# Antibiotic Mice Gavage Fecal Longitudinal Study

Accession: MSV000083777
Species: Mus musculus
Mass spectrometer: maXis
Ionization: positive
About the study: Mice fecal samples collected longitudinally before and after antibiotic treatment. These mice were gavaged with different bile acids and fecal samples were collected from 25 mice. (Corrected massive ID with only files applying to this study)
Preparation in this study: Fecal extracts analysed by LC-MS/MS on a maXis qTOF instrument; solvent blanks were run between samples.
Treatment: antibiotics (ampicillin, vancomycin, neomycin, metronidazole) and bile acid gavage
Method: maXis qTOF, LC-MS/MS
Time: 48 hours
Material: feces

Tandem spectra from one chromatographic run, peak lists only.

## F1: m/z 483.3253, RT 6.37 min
184.073 100; 308.294 22; 104.106 15; 125.000 6
185.077 5; 309.297 5; 186.071 3; 464.310 2
86.101 2; 258.112 2; 299.263 2; 310.303 2
199.035 2; 157.131 2; 300.266 1; 167.093 1
151.145 1; 325.283 1; 362.350 1

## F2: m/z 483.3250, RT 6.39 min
184.073 100; 308.292 32; 104.106 16; 309.297 10
125.000 7; 185.077 7; 86.097 5; 299.259 5
109.102 3; 244.069 2; 110.073 2; 186.077 2
483.328 2; 215.061 2; 252.115 2; 310.298 2
105.117 2; 194.157 1; 181.018 1; 147.072 1
300.244 1; 464.312 1; 163.073 1; 258.114 1
117.037 1; 95.085 1; 171.122 1; 171.015 1
270.255 1; 222.136 1; 250.081 1

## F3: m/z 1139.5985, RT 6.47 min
520.337 100; 521.342 37; 542.317 24; 543.322 13
522.346 11; 184.071 8; 104.106 6; 520.260 4
642.244 3; 339.301 3; 545.356 3; 1122.607 3

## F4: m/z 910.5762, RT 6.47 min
542.322 100; 104.106 60; 543.335 37; 483.248 32
520.339 18; 484.255 11; 332.107 9; 544.328 8
147.113 6; 184.047 6; 542.211 6; 542.169 5
279.237 5; 209.099 5; 201.124 5; 503.341 5
193.185 5; 505.184 5

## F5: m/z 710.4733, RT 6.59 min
710.480 100; 537.327 11; 245.229 8; 215.189 8
197.079 7; 109.102 7; 362.198 7; 389.236 7
447.279 6; 322.276 6; 459.343 6; 133.073 6
464.155 6; 471.302 6; 135.094 6; 209.186 6
318.182 6; 133.099 5; 184.079 5; 244.125 5
321.225 5; 348.205 5

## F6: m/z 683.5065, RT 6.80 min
683.507 100; 280.230 2; 279.240 1; 222.165 1
177.175 1; 246.095 1; 538.312 1; 460.247 1
658.428 1; 681.376 1; 371.201 1; 398.328 1
196.140 1; 186.136 1; 400.309 1; 605.409 1
270.126 1; 314.336 1; 257.136 1; 404.322 1
639.273 1; 291.876 1; 526.368 1

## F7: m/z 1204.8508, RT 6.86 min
544.337 100; 545.342 23; 522.353 10; 546.343 7
523.341 4; 524.377 3; 604.260 3; 104.106 3
644.275 3; 227.030 2; 544.261 2; 645.270 2
147.114 2; 215.138 2; 376.185 2; 485.267 2
520.310 2; 545.217 2; 473.293 2

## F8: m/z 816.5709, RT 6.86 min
544.335 100; 104.108 44; 485.264 41; 545.341 38
486.271 13; 518.308 11; 814.546 9; 485.214 8
133.088 7; 812.518 6; 521.248 6; 116.070 6
296.187 6; 460.239 5; 271.154 5; 244.135 5
522.350 5

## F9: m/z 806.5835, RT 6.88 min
133.086 100; 177.110 52; 117.088 21; 221.140 18
199.204 17; 806.589 17; 265.162 16; 789.552 14
89.059 13; 287.253 11; 243.232 11; 104.106 9
161.115 9; 178.111 8; 353.224 7; 177.051 7
371.207 6; 155.177 6; 309.182 6; 485.269 6
113.060 6; 636.387 6; 283.180 5; 244.244 5
269.192 5; 156.177 5; 249.169 5; 90.066 5
504.333 5; 159.099 4; 267.180 4; 175.095 4
293.215 4; 318.332 4; 131.069 4; 363.212 4

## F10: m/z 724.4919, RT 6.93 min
724.494 100; 247.164 12; 568.310 11; 349.227 10
455.276 10; 177.061 10; 171.101 10; 344.180 10
308.275 10; 462.320 9; 265.158 9; 275.097 9
339.247 9; 415.279 9; 122.064 9; 490.297 9
391.340 9; 107.090 8; 133.090 8; 184.101 8
369.075 8

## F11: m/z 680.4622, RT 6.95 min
680.465 100; 351.251 8; 166.091 7; 321.243 6
352.251 6; 279.225 5; 622.027 5; 122.106 4
323.232 4; 297.256 4; 238.153 4; 272.247 4
175.110 4; 329.280 4; 439.319 4; 118.085 3
139.110 3; 169.123 3; 135.119 3; 195.129 3
261.225 3; 149.130 3; 278.228 3; 422.317 3

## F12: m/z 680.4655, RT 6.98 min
680.456 100; 121.099 15; 177.087 13; 350.239 12
386.247 11; 104.092 10; 349.249 9; 353.300 9
179.113 9; 254.057 9; 77.040 9; 180.092 9
299.197 9; 195.137 8; 351.232 8; 151.069 8
221.153 8; 199.116 8

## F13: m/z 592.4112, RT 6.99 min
592.410 100; 145.101 4; 196.169 4; 199.026 4
243.208 4; 229.088 4; 100.120 3; 185.162 3
98.985 3; 297.853 3; 408.257 3; 441.332 3
415.358 3; 224.168 3; 195.118 3; 415.307 3
145.045 3; 221.148 3; 227.151 3; 116.055 3
181.169 3; 367.349 3; 141.020 3; 327.261 2
376.170 2; 379.320 2; 336.061 2; 335.214 2
220.068 2; 292.213 2; 277.222 2; 459.282 2
512.329 2; 397.184 2; 417.291 2

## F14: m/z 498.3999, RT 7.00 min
184.073 100; 104.108 21; 185.075 19; 133.087 16
186.076 7; 177.096 7; 89.057 6; 125.002 5
85.030 5; 99.100 5; 313.280 5; 362.353 5
195.007 5; 474.915 5; 155.183 5; 212.139 5
98.979 5; 181.122 4; 216.089 4; 95.083 4
177.046 4; 162.056 4; 366.245 4; 299.144 4
308.238 4; 180.171 4

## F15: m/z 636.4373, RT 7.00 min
636.434 100; 165.090 59; 179.068 19; 110.070 15
166.096 15; 151.074 13; 187.149 12; 123.114 12
443.349 12; 217.197 11; 147.121 10; 159.120 9
199.143 9; 231.208 9; 285.257 9; 317.213 9
135.115 9; 147.087 9; 217.107 8; 292.106 8
104.104 8; 131.084 8; 257.221 8; 133.105 8
179.177 8; 392.180 8; 89.062 8; 146.114 8
161.095 8; 177.084 8; 337.234 8; 341.302 8
106.063 8; 397.353 8; 487.330 8; 231.153 7

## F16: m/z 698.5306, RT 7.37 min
346.270 100; 375.249 23; 347.277 19; 347.218 9
376.253 8; 349.230 3; 348.279 2; 348.223 2
165.090 1; 313.343 1; 165.121 1; 287.130 1
348.173 1; 125.934 1; 133.085 1

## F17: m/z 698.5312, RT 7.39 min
346.269 100; 375.248 31; 347.274 26; 347.218 13
376.251 3; 349.238 3; 696.500 2; 135.082 2
349.205 2; 695.516 2; 348.236 2; 189.117 1
204.035 1; 514.831 1; 431.312 1; 377.252 1
204.089 1; 348.277 1; 283.201 1; 346.198 1
139.109 1; 395.281 1; 349.185 1; 695.440 1
379.234 1; 101.126 1; 211.144 1

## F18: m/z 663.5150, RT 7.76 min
377.266 100; 309.240 41; 378.264 14; 661.483 13
310.244 9; 178.168 5; 379.275 4; 355.261 4
211.116 4; 82.071 4; 417.324 4; 625.435 4
138.053 4; 377.213 4; 140.039 4; 215.182 4
307.249 4; 351.251 4; 139.108 4; 337.264 4
143.114 3; 329.173 3; 159.111 3; 355.235 3
232.173 3; 266.289 3; 353.227 3; 328.192 3

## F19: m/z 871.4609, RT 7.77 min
377.266 100; 378.267 31; 162.905 17; 203.940 6
337.266 5; 300.123 5; 174.099 4; 217.197 4
259.132 4; 352.160 4; 245.130 4; 381.240 4
118.090 4; 129.096 4; 869.534 4; 223.136 3
306.268 3; 420.316 3; 514.338 3

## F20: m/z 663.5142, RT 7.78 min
377.266 100; 378.270 36; 309.236 31; 293.253 6
310.246 6; 337.222 5; 351.222 5; 209.154 5
177.159 4; 131.081 4; 355.255 4; 212.156 4
624.432 4; 224.174 4; 233.159 4; 279.224 4
379.266 4; 351.267 4; 661.452 4; 123.116 3
321.817 3; 452.135 3

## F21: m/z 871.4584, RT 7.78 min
377.265 100; 378.272 32; 162.906 27; 184.071 8
158.967 6; 519.289 6; 379.277 6; 333.269 4
343.269 4; 270.138 4; 161.124 4; 219.097 4
377.214 4; 341.190 4; 592.269 4; 138.052 3
556.295 3; 519.198 3; 336.220 3; 185.123 3

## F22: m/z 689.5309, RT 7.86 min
377.265 100; 335.251 19; 378.261 16; 333.244 5
336.257 4; 379.286 3; 125.094 3; 687.483 3
377.179 2; 282.285 2; 116.069 2; 332.227 2
259.202 2; 346.942 2; 424.226 2; 157.095 2
299.065 2; 161.113 2; 227.190 2; 307.279 2
380.269 2; 306.230 2; 363.215 2; 143.100 1
161.131 1; 338.248 1; 485.349 1; 155.105 1
377.323 1; 139.111 1; 397.215 1; 335.139 1

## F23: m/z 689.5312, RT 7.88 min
377.266 100; 335.255 29; 378.268 26; 379.264 5
336.256 4; 331.223 4; 332.234 3; 145.100 2
337.225 2; 335.162 2; 686.466 2; 151.108 2
119.084 2; 107.092 2; 180.057 2; 272.083 2
380.268 2; 687.449 2; 243.054 2; 337.272 2
397.138 2; 155.108 2; 245.050 2; 270.168 2
293.224 2; 513.081 2; 393.158 2; 245.168 2
205.140 2; 217.202 2; 458.204 2; 229.108 2
209.080 2; 377.175 1; 127.087 1; 271.136 1

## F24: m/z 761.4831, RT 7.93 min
761.484 100; 184.073 80; 185.078 9; 263.141 9
184.884 8; 171.108 8; 256.093 8; 103.039 8
135.122 7; 759.445 7; 306.274 7; 448.251 7
175.080 6; 423.321 6; 336.192 6; 205.143 6
364.155 6; 347.139 5; 400.341 5; 323.198 5
379.222 5; 532.233 5

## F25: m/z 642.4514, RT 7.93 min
331.222 100; 165.090 64; 332.227 34; 341.120 8
335.253 5; 158.111 5; 327.253 5; 367.287 5
279.225 5; 139.145 5; 137.104 5; 433.396 5
181.118 5; 429.336 5; 195.136 5; 465.352 5
101.039 4; 107.069 4; 166.094 4; 309.260 4
149.131 4; 333.238 4; 342.125 4; 97.098 4
113.019 4; 187.108 4; 173.125 4; 187.165 4
466.374 4; 141.014 4; 277.188 4; 332.179 4
177.167 4; 431.401 4; 432.309 4

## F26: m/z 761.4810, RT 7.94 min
761.482 100; 184.074 44; 665.434 10; 664.428 7
743.482 7; 619.432 5; 285.136 5; 147.105 5
185.072 4; 335.260 4; 263.138 4; 249.172 4
459.354 4; 718.473 4; 175.024 4; 227.179 4
337.299 4; 536.415 4; 405.232 4; 699.435 4
716.678 4; 397.263 3; 274.086 3; 384.254 3
297.174 3; 104.971 3; 159.116 3

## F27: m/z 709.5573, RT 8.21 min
353.263 100; 379.281 72; 354.268 17; 380.288 17
355.275 7; 707.447 4; 350.270 4; 86.103 4
351.255 3; 377.270 3; 379.217 3; 291.221 3
350.216 3; 296.273 3; 352.263 3; 205.203 2
145.110 2; 354.072 2; 349.288 2; 126.020 2
351.235 2; 505.301 2; 365.198 2; 610.478 2
519.349 2; 607.352 2

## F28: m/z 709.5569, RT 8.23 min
353.265 100; 379.280 92; 354.269 26; 380.281 17
353.201 8; 132.987 7; 355.175 6; 296.232 6
381.287 6; 117.093 5; 352.263 5; 363.075 4
627.471 4; 169.098 4; 368.148 4; 184.076 4
117.068 4; 355.278 4; 263.203 4; 147.042 4
350.221 4; 307.281 4; 323.170 4

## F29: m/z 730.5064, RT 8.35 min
379.282 100; 306.280 70; 377.268 29; 307.274 16
378.282 10; 184.064 8; 431.219 7; 333.243 6
377.224 6; 375.251 6; 555.012 6; 125.095 5
261.219 5; 319.227 5; 133.087 5; 184.088 5
327.153 5; 148.053 5; 364.307 5; 374.182 5
203.156 4; 333.203 4; 437.256 4; 268.228 4

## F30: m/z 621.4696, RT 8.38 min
621.475 100; 337.234 62; 540.008 41; 477.995 22
307.225 14; 338.240 12; 475.997 12; 558.012 10
455.980 9; 413.975 7; 393.967 6; 415.977 6
248.981 5; 339.240 4; 379.289 4; 541.006 4
331.948 4; 333.947 3; 289.954 3; 373.967 3
618.404 3; 351.959 3; 329.956 3; 147.102 3
269.939 3; 270.982 3; 496.015 3; 519.999 2
559.013 2; 125.990 2; 541.047 2; 145.106 2
101.093 2; 281.243 2; 216.059 2; 290.932 2

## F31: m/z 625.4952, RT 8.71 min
622.027 100; 623.033 34; 540.005 13; 558.022 11
415.977 6; 279.233 5; 476.000 5; 621.910 4
110.110 4; 413.981 4; 349.121 4; 477.989 3
280.224 3; 230.975 3; 393.955 3; 143.121 3
131.081 3; 297.099 3; 566.926 3; 527.349 3
175.145 3; 541.013 3; 261.220 3; 229.089 3
269.171 3; 294.217 3; 336.951 3; 455.988 3
195.131 3; 207.976 3; 560.027 3; 351.970 3
416.957 3

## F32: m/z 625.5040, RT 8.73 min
622.032 100; 623.026 39; 540.009 21; 621.970 13
477.993 13; 261.225 10; 121.103 10; 415.971 9
197.076 7; 177.162 6; 623.412 6; 243.210 5
279.236 5; 279.209 5; 291.953 5; 376.930 5
558.010 5; 156.940 4; 224.968 4; 180.144 4
247.925 4; 87.997 4; 297.087 4; 251.105 4
341.077 4; 473.237 4; 337.194 4; 583.396 4
303.121 4; 217.192 4; 175.149 4; 309.922 4
540.956 4; 297.246 4; 475.989 4; 185.954 3

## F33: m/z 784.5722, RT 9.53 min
184.071 100; 117.092 11; 175.131 10; 185.078 10
563.371 6; 313.194 6; 157.121 5; 233.169 5
389.245 5; 332.212 4; 197.112 4; 177.120 4
89.060 4; 291.224 4; 505.344 4; 115.068 4
131.107 3; 157.100 3; 101.095 3; 119.097 3
186.072 3; 507.356 3; 205.140 3; 132.105 3
368.279 3; 193.151 3; 291.202 3; 447.288 3
173.123 3; 316.180 2; 390.243 2; 147.100 2
131.074 2; 221.120 2; 407.311 2; 234.175 2

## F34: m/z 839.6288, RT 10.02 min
233.173 100; 175.131 72; 117.091 38; 505.333 29
291.215 29; 157.123 28; 99.082 24; 215.162 20
349.257 20; 407.296 19; 367.270 17; 389.234 15
621.411 15; 563.383 14; 679.455 13; 795.556 12
350.264 12; 158.122 12; 159.139 12; 116.074 12
251.182 11; 115.078 11; 738.497 10; 101.094 10
192.160 9; 447.288 9; 309.211 8; 465.344 8
680.449 8; 675.532 8; 289.201 8; 483.368 7
492.835 7; 732.551 7; 368.903 7; 166.130 7

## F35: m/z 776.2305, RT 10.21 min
355.070 100; 299.062 51; 223.063 48; 356.070 43
359.026 42; 371.099 29; 285.008 25; 357.069 22
167.055 21; 297.083 20; 225.063 19; 224.065 16
300.066 15; 429.081 15; 239.093 15; 361.030 14
281.052 13; 372.102 12; 135.092 11; 225.035 11
240.096 11; 341.014 11; 430.091 11; 286.009 11
147.100 10; 358.069 10; 158.126 10; 268.006 9
360.034 8; 261.127 8; 415.045 8; 342.021 8
115.074 8; 631.269 8; 176.128 8; 219.156 8

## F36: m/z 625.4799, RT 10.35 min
622.031 100; 623.029 34; 540.007 18; 477.994 13
621.956 12; 332.232 10; 393.964 8; 625.485 8
126.101 7; 141.050 7; 247.943 6; 331.946 6
292.155 6; 132.104 5; 371.941 5; 455.986 5
505.489 5; 190.898 5; 558.987 5

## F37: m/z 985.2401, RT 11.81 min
326.376 100; 327.380 11; 175.135 10; 117.091 10
157.123 5; 291.199 5; 159.143 4; 244.175 4
911.630 4; 367.946 4; 859.304 4; 211.063 3
234.182 3; 349.255 3; 215.143 3; 563.367 3
797.750 3; 99.079 3; 309.237 3; 796.495 3
199.173 3; 968.649 3; 505.329 3; 737.527 3
853.587 3

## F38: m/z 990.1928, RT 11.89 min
326.380 100; 233.177 34; 327.378 29; 244.163 18
215.161 17; 117.094 16; 990.193 16; 186.127 15
175.129 14; 737.505 13; 115.071 10; 264.179 10
176.133 10; 235.159 10; 101.096 9; 291.220 9
206.140 9; 505.330 9; 302.215 9; 303.212 8
368.264 8; 679.455 8; 389.260 8; 216.927 7
795.546 7; 979.697 7; 640.506 7; 680.462 6
447.296 6; 360.251 6; 447.806 6; 402.837 6
819.645 6; 488.306 6; 271.716 5; 295.184 5

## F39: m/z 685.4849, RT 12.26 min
186.123 100; 447.293 91; 175.132 89; 233.172 68
563.375 55; 505.330 51; 117.090 51; 621.417 49
215.142 46; 380.248 46; 389.244 45; 409.261 43
679.456 42; 273.184 41; 313.199 33; 291.216 31
467.307 29; 235.160 28; 331.203 27; 680.457 25
302.212 22; 506.337 22; 157.125 22; 244.165 21
371.241 20; 197.112 20; 503.312 19; 177.117 17
159.137 15; 438.781 15; 409.769 15; 137.107 15
157.100 14; 438.295 14; 564.374 14; 351.222 13

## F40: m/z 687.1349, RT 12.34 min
186.122 100; 447.291 96; 687.140 71; 175.132 70
233.173 65; 244.164 63; 563.376 61; 389.248 59
117.091 54; 621.417 54; 157.105 52; 679.458 52
273.184 50; 215.145 49; 438.284 46; 505.335 45
247.828 45; 467.304 35; 331.206 34; 409.268 34
438.792 32; 380.246 29; 313.197 28; 680.457 27
302.208 27; 409.767 27; 267.171 23; 622.427 22
255.155 21; 351.222 21; 371.234 20; 685.428 20
390.257 20; 503.315 19; 467.817 19; 496.339 18

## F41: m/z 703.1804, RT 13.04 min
175.132 100; 233.173 82; 186.123 79; 389.250 72
447.291 70; 215.144 62; 273.184 60; 157.122 57
505.336 57; 117.091 55; 563.377 49; 438.286 49
679.462 47; 621.418 46; 244.164 43; 157.102 42
409.264 39; 247.829 38; 496.328 32; 235.162 27
228.814 27; 564.374 26; 467.303 25; 525.350 24
302.710 24; 267.173 22; 622.412 22; 206.135 22
468.311 21; 291.218 21; 195.149 21; 331.204 21
409.772 21; 438.790 20; 506.339 19; 497.333 19

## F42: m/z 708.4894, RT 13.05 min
706.147 100; 706.480 97; 706.813 53; 447.293 33
186.122 20; 467.306 16; 389.248 16; 244.164 15
409.268 15; 496.832 15; 679.459 15; 380.745 14
438.282 14; 409.764 14; 157.121 13; 233.172 13
215.142 12; 273.188 11; 351.220 11; 563.376 11
467.811 10; 505.331 10; 248.167 10; 438.794 9
331.202 9; 680.471 9; 525.341 9; 117.088 9
448.293 9; 495.321 9; 496.326 8; 622.418 8
313.195 8; 380.242 8; 273.160 7; 621.431 7
